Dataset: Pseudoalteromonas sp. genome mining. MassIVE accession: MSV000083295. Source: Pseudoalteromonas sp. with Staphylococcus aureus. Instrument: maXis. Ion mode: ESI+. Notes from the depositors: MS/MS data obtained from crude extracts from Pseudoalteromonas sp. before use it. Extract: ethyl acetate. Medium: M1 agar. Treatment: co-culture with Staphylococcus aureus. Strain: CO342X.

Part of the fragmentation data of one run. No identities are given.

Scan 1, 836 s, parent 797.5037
# peak_mz	Height
102.0651	15
109.1059	12
142.0813	11
197.0779	15
221.1530	12
227.1989	60
257.0719	12
260.1756	13
283.0911	12
311.2875	11
324.2050	14
341.1714	14
351.0554	15
409.2674	11
449.3182	13
467.2967	13
496.3349	20
584.3953	14
642.4165	14
705.3267	12
737.5358	15
755.7424	11
758.2498	12
762.0082	14
779.5182	16
781.8413	12
783.7648	13
793.4945	11
794.1198	12
794.2864	15
794.5289	29
794.7667	19
795.0273	50
795.2827	36
795.3638	19
795.5142	100

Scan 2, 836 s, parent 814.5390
# peak_mz	Height
99.0778	36
145.0807	33
160.1159	41
173.1482	46
189.1515	34
197.1311	55
219.2075	34
233.1718	50
241.1351	53
243.1835	39
261.1739	37
266.9934	34
281.8532	45
289.2288	44
297.0909	31
351.2451	43
369.2591	38
373.2436	33
448.2832	62
534.8885	41
550.3484	40
554.8681	33
555.3929	33
565.1625	33
574.3797	32
577.4888	34
588.3615	33
593.5311	32
621.4167	41
670.4622	65
679.4407	35
679.4891	33
777.4622	33
795.5396	37
811.5172	69
812.5583	100

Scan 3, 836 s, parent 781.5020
# peak_mz	Height
117.0945	36
168.1015	59
175.1346	65
228.8005	49
233.1244	36
238.1507	38
244.1629	41
329.1899	34
338.8841	38
371.2441	54
379.2411	36
389.2469	52
431.0715	50
438.2901	52
463.9733	46
467.3362	60
496.3192	55
496.8266	40
505.3166	58
525.3533	54
542.0137	36
554.8745	36
565.3585	35
585.7202	49
596.6974	37
741.1529	44
745.3748	56
765.5225	37
766.5120	36
778.5121	43
779.4491	34
779.5137	100
779.5562	59

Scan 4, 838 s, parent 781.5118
# peak_mz	Height
117.0901	26
173.1037	20
186.1273	27
198.0752	16
270.2401	15
281.0531	16
285.8353	20
302.2126	23
305.8711	19
318.2131	14
357.0612	15
380.2431	28
389.2517	38
400.2604	17
409.3729	14
409.7698	18
438.1689	17
447.2881	22
454.4887	16
468.3205	15
503.3220	16
517.3398	17
523.3487	15
525.3633	17
542.4151	15
545.3542	16
572.9075	16
620.0719	19
647.4764	14
737.5251	26
760.5071	14
765.0194	33
779.0157	14
779.5212	100

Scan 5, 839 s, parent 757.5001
# peak_mz	Height
115.0749	46
139.1100	43
199.0843	44
233.1723	53
255.1624	42
295.2203	55
315.1809	47
317.2276	51
388.2377	43
389.2373	49
429.7794	52
438.2880	59
467.8158	45
487.9873	51
505.3459	47
527.7112	53
555.3700	89
563.3860	49
582.3704	47
615.7324	42
641.4533	49
670.4398	43
674.0942	55
724.3741	47
737.5042	43
740.2700	100
740.4850	45
740.9964	44
741.4438	45
754.2507	50
755.5139	68

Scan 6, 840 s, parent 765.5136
# peak_mz	Height
101.0642	32
102.1262	26
124.0856	17
132.0993	15
135.0938	15
146.0901	15
172.0818	21
175.1292	41
177.1148	16
209.1487	16
215.1457	19
300.0703	18
438.2859	18
438.7938	39
479.9910	18
508.0027	17
525.3608	24
525.8687	15
591.3809	17
599.4787	15
613.4149	20
728.4765	16
747.5197	15
750.4885	20
750.5182	23
751.0015	38
761.3505	18
761.5077	50
761.5625	18
761.7590	30
762.0259	100
762.2555	39
762.5115	25
762.7520	42
763.2688	18
763.5287	73

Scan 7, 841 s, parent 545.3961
# peak_mz	Height
102.1228	4
166.1423	7
174.1455	5
201.1265	6
291.1897	100
292.1902	20
293.1891	4
333.2466	5
443.7841	5
466.3289	5
477.8185	5
479.3643	5
493.9880	5
497.2357	6
513.2970	5
542.3943	8
543.3806	5

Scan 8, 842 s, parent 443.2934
# peak_mz	Height
154.1006	52
195.1477	68
210.1083	53
294.1157	61
347.1935	60
351.0451	59
383.2040	53
399.2195	100
409.2069	52

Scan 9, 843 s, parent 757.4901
# peak_mz	Height
99.0782	36
107.0872	37
117.0893	97
153.0953	51
157.1018	36
158.9567	47
165.1250	36
175.1307	68
177.1095	45
186.1241	76
197.0814	57
215.1445	63
233.1647	51
234.1690	36
248.1666	38
255.1479	39
286.8541	37
291.2091	47
313.1362	36
409.7818	40
447.2970	56
504.3075	67
505.3303	41
562.3524	36
563.3837	51
613.4140	59
621.4216	42
699.5240	52
722.8054	37
739.9968	41
740.9808	51
741.4876	36
754.5195	52
755.1363	55
755.5208	100

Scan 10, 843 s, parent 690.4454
# peak_mz	Height
115.0716	17
117.0346	17
157.1228	38
158.1201	17
177.1085	14
206.1432	17
216.1405	22
233.1540	21
241.1449	16
344.2188	19
369.1706	19
371.2350	19
380.2549	15
409.2689	20
409.7882	19
430.2803	16
438.2771	27
467.8098	15
469.3392	17
523.2520	16
525.8537	22
555.2307	16
579.5377	14
642.4354	16
649.5161	19
673.9860	21
675.6503	16
679.9943	16
681.6501	17
687.4150	32
688.4478	17
688.4841	21
688.6997	17
688.7853	100

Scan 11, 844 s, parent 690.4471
# peak_mz	Height
157.1193	100
179.1120	30
206.1415	36
209.1144	25
209.1660	26
215.1628	33
250.1677	28
371.2497	33
410.2780	24
449.3116	30
514.3605	26
545.3857	37
555.2904	24
556.2458	54
605.8826	25
615.4664	66
616.4755	25
651.4406	37
661.1161	27
661.4725	29
674.4348	25
677.1043	35
687.4224	45
688.4319	41
688.5137	35
688.7786	57

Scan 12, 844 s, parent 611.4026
# peak_mz	Height
115.1084	31
116.1076	35
123.0568	45
123.1152	34
185.1578	38
203.1224	35
213.1694	41
224.1237	58
250.1771	36
287.0742	33
295.2214	47
345.1932	33
359.2506	34
417.1941	34
438.2820	38
447.2875	37
465.2971	37
467.3247	31
485.3430	35
505.2939	32
517.6746	46
552.2218	40
555.2161	44
555.2543	100
556.2454	48
562.4524	41
582.3665	37
587.0358	33
595.0137	36
601.4388	36
607.8075	40
609.5526	54

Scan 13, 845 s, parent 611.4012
# peak_mz	Height
109.0774	58
115.1151	45
133.0823	52
162.1296	35
173.1511	59
175.0414	30
203.1158	32
219.1573	28
305.1053	49
311.1623	31
337.0711	38
338.9707	33
346.9164	30
353.0399	31
359.2188	33
369.2933	30
443.3084	56
448.2898	30
509.3725	31
541.3898	29
555.2472	100
556.2603	35
563.3808	28
573.3575	35
586.3740	41
591.8633	38
609.0522	38
609.4033	55

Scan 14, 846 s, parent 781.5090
# peak_mz	Height
323.1300	4
339.0746	3
393.1953	3
400.2900	3
405.2833	4
415.9439	5
435.2921	3
435.9591	4
437.7755	6
496.3405	4
496.3724	3
496.8180	3
518.2803	3
586.0618	3
612.9139	7
621.4429	4
632.4345	4
652.3266	4
670.9515	3
679.4581	7
719.4243	3
737.5040	4
740.0033	3
762.0066	4
762.5119	7
764.5554	3
777.5765	4
777.9350	3
778.8870	3
779.0023	4
779.2554	3
779.5305	100
779.7464	4

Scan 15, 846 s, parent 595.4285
# peak_mz	Height
99.0824	27
194.1936	16
243.9913	39
245.2257	25
290.1234	19
305.1676	16
310.3287	17
313.1978	100
317.2083	16
325.1699	23
329.1953	17
363.1877	18
437.4156	16
450.2593	17
466.1196	39
467.8225	18
471.3823	22
478.3772	21
507.1492	19
524.2591	18
539.2656	30
541.2491	21
557.3176	18
575.5015	18
576.5036	17
592.5105	18
593.2963	22
593.4565	21

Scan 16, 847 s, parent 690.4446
# peak_mz	Height
99.0783	32
157.1201	79
158.1221	24
215.1638	31
216.9190	25
331.2197	24
429.2910	39
555.2452	44
674.4426	26
687.4520	30
687.5007	24
688.7835	100

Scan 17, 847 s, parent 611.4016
# peak_mz	Height
101.0724	30
166.1249	28
173.1523	52
174.1515	40
205.1192	31
217.0793	33
226.9423	30
272.6950	29
353.2594	29
555.2547	100
564.4096	29
572.0589	31
586.7328	30
593.3402	31
599.4009	39
608.7383	42
609.3830	31
609.4518	44

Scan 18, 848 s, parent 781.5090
# peak_mz	Height
102.0688	4
146.0210	4
234.1474	3
325.1390	4
380.2350	4
409.2625	5
438.7955	8
439.7858	4
447.2917	4
450.2775	4
467.8238	4
503.3289	5
527.0309	4
545.3600	5
554.3753	4
583.8918	4
612.4346	4
641.4816	4
649.3926	4
699.9528	4
737.5298	3
751.5133	7
761.5052	4
761.7660	4
762.5027	6
764.5209	4
766.0316	5
777.5649	19
778.5239	4
778.5779	25
779.0140	4
779.3531	5
779.5311	100

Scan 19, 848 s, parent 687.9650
# peak_mz	Height
141.1234	6
157.1214	40
177.1158	20
215.1612	14
325.2086	6
371.2418	15
422.2444	7
429.2846	12
488.3228	6
621.4171	6
661.0392	8
675.0431	12
679.4620	10
680.4763	8
684.9271	7
684.9758	11
685.4382	100
685.6981	8
686.4368	49

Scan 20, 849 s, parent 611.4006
# peak_mz	Height
195.0784	44
216.9187	52
282.2773	65
476.2648	83
477.2634	70
555.2458	100
608.4464	44
608.8821	68
609.3966	85
609.4454	64

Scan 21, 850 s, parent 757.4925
# peak_mz	Height
117.0891	100
121.0996	40
186.1226	43
197.0862	42
216.9198	53
217.1290	39
226.9488	67
230.1367	73
241.0581	39
291.2173	52
352.8927	81
362.9266	74
389.2608	45
400.2639	51
409.2627	44
415.9484	43
467.8113	54
496.3228	69
505.3484	39
554.3765	56
555.2342	67
583.4045	45
690.4692	52
691.5154	55
693.5635	43
725.2455	40
728.4958	48
737.5109	80
739.7445	65
740.0096	38
740.4966	77
740.7102	39
753.9930	42
755.4582	78
755.6317	46

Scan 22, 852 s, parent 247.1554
# peak_mz	Height
107.0592	5
124.0858	100
125.0889	5
147.0897	6
148.0841	27
165.1104	13
175.0858	6
189.1192	5
192.1451	6
205.1714	5
245.1787	5

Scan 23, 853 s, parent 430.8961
# peak_mz	Height
136.0732	36
136.8234	4
137.0717	8
144.0011	5
147.0402	4
150.0464	10
150.0727	4
158.9630	100
160.9707	4
165.0519	26
166.0539	5
182.0784	11
195.0726	13
196.0704	4
203.0759	4
225.1193	6
226.9490	40
272.1284	6
386.3123	4
388.2721	5
428.3310	7
429.2184	4
429.2777	13
429.3073	12

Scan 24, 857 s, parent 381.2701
# peak_mz	Height
112.0738	17
126.0893	26
149.0562	3
157.1304	5
164.1071	5
166.0826	5
168.0987	3
178.0829	12
178.1211	4
180.0996	19
181.1039	3
182.1134	5
206.0774	5
206.1164	18
208.0953	3
225.1569	15
233.1268	3
234.1102	64
235.1118	7
235.1417	6
236.1256	18
237.1310	4
263.1368	14
263.1748	7
265.1550	4
279.1681	20
280.1725	3
291.1686	89
292.1726	15
293.1808	6
308.1967	4
320.1892	6
322.2135	6
323.2143	3
336.2260	100
337.2290	18

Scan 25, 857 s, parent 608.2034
# peak_mz	Height
145.0983	6
163.1077	7
188.1039	61
189.1114	10
191.1030	7
206.1147	7
356.1084	8
372.1422	7
374.1398	7
384.1065	15
466.1596	10
521.1931	15
523.1969	8
525.3116	54
526.3127	20
529.3203	7
539.2044	17
543.3206	89
544.3281	45
549.1883	29
550.1915	15
551.1918	15
561.3306	100
562.3327	33
563.3436	8
567.1993	68
568.2036	27
569.1982	24
570.2064	7
571.3134	12
585.2071	35
586.2145	11
587.2076	13
589.3239	43
590.3297	21
606.4678	6

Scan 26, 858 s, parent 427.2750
# peak_mz	Height
103.1218	9
105.0658	6
112.0735	10
152.1083	6
166.0834	12
171.1478	10
174.1490	6
180.0983	10
185.1146	7
194.1134	6
210.1523	8
226.1363	11
238.1407	13
251.1793	7
279.1650	30
280.1545	25
298.1623	50
299.1674	7
308.1860	6
323.1917	10
324.2183	8
324.3269	10
336.2240	44
337.2299	17
338.2267	6
363.2861	8
367.2694	15
368.2559	13
381.2796	100
382.2400	25
382.2734	31
383.2740	9
385.1797	8
409.2797	8
410.2946	7
425.3606	10

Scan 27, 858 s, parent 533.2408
# peak_mz	Height
136.0590	4
202.0099	3
205.0604	3
247.0322	3
287.0974	3
288.0797	2
293.1874	2
313.0767	2
315.0922	5
388.2192	5
390.2369	28
391.2492	3
408.2592	6
416.2114	2
433.2412	2
454.2337	3
461.2726	6
471.2598	6
476.2662	2
480.2115	5
487.2566	4
489.2712	20
490.2772	5
497.2356	16
498.2365	7
499.2528	2
515.2495	100
516.2501	28
517.2558	6
531.2554	3

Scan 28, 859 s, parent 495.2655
# peak_mz	Height
122.0584	15
131.0457	15
139.0834	27
140.0672	22
159.0755	14
165.0642	28
166.0484	78
171.0774	13
183.0745	84
184.0583	35
185.0945	13
185.1297	14
187.1099	13
187.1463	25
194.0803	13
201.1616	31
217.0951	13
227.1414	14
229.1575	36
249.1609	15
253.1589	20
253.1901	28
267.2061	13
275.1008	79
276.1029	18
279.1707	37
293.1126	41
293.1890	38
295.2113	13
321.1846	31
414.2447	13
416.2574	14
441.2584	15
459.2618	44
477.2739	100
478.2733	31

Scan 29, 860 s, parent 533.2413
# peak_mz	Height
136.0599	4
189.0731	3
208.9489	2
247.0351	4
293.1774	3
294.1894	4
313.0785	3
321.1251	3
345.0131	3
355.1378	3
388.2250	5
390.2375	26
391.2401	10
403.2637	3
408.2551	7
409.2581	4
416.2169	3
417.2554	3
435.1921	3
448.0484	2
461.2709	4
465.1699	4
473.2361	7
480.2258	3
487.2570	7
489.2745	23
490.2760	10
497.2410	19
498.2600	4
513.2681	3
514.2903	3
515.2509	100
516.2524	32
517.2518	9
531.2568	3
531.2952	3

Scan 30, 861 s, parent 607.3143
# peak_mz	Height
160.1130	13
188.1055	81
329.1514	9
338.2079	10
384.1142	9
422.1381	11
448.1393	9
475.1848	14
493.2125	12
494.1600	8
507.3084	8
508.1731	8
521.1918	19
525.3080	36
526.3118	17
531.2010	9
539.2051	18
543.3181	100
544.3254	35
545.3217	14
549.1883	69
550.1934	32
551.1901	24
561.3328	78
562.3327	38
564.2048	9
567.1962	80
568.1982	29
569.1963	26
571.3096	9
572.3217	11
585.2100	41
586.2181	12
587.2093	17
589.3279	54
590.3386	20
